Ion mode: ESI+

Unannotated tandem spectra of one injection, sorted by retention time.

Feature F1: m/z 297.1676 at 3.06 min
mass, RelativeIntensity %
297.1676, 100
281.1178, 13
279.1574, 9
263.1282, 6
263.1067, 8
263.0915, 10
245.1176, 6
234.1130, 5
221.0812, 8
180.1020, 6
161.0596, 5
135.0806, 6
133.0650, 9
124.0761, 8
116.0709, 8
107.0493, 8
101.0601, 5
86.0965, 9
84.0809, 8
81.0701, 6
71.0496, 5
70.0655, 7

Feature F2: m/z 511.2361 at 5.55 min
mass, RelativeIntensity %
511.2350, 100
453.2253, 10
452.2208, 17
402.1854, 14
392.2035, 9
375.2299, 11
374.2277, 21
293.1542, 9
292.1497, 10
280.1502, 17
251.1065, 8
250.1035, 18
238.1028, 12
189.1276, 15
165.0912, 18
120.0035, 13
109.1017, 8
97.0649, 22
95.0856, 11
90.9766, 11
81.0701, 12
69.0702, 10

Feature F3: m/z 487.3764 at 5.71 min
mass, RelativeIntensity %
487.3761, 100
455.3352, 7
421.2682, 7
314.2773, 7
277.2162, 7
207.9387, 6
175.1121, 10
165.0913, 8
151.0755, 7
123.0807, 8
121.1014, 7
119.0856, 6
113.0598, 6
109.1014, 7
105.0701, 6
100.8541, 5
98.8579, 5
95.0855, 6
89.0598, 6
81.0700, 7
69.0701, 6
64.9490, 5

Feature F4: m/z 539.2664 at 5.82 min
mass, RelativeIntensity %
539.2667, 100
534.0504, 6
319.1015, 6
205.0382, 6
193.8719, 5
173.8412, 5
162.9074, 12
139.8725, 6
135.1171, 7
134.1429, 5
123.0805, 7
121.1013, 5
91.8887, 7
79.0545, 6

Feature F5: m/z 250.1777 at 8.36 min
mass, RelativeIntensity %
250.1778, 100
234.1698, 5
227.9448, 17
221.9203, 5
204.9296, 16
159.9555, 5
149.0911, 5
141.1497, 5
133.9706, 6
129.0548, 5
122.9614, 6
117.9403, 5
95.0857, 5
90.9768, 13
80.9481, 16
67.0545, 5
64.0163, 9
59.0497, 9
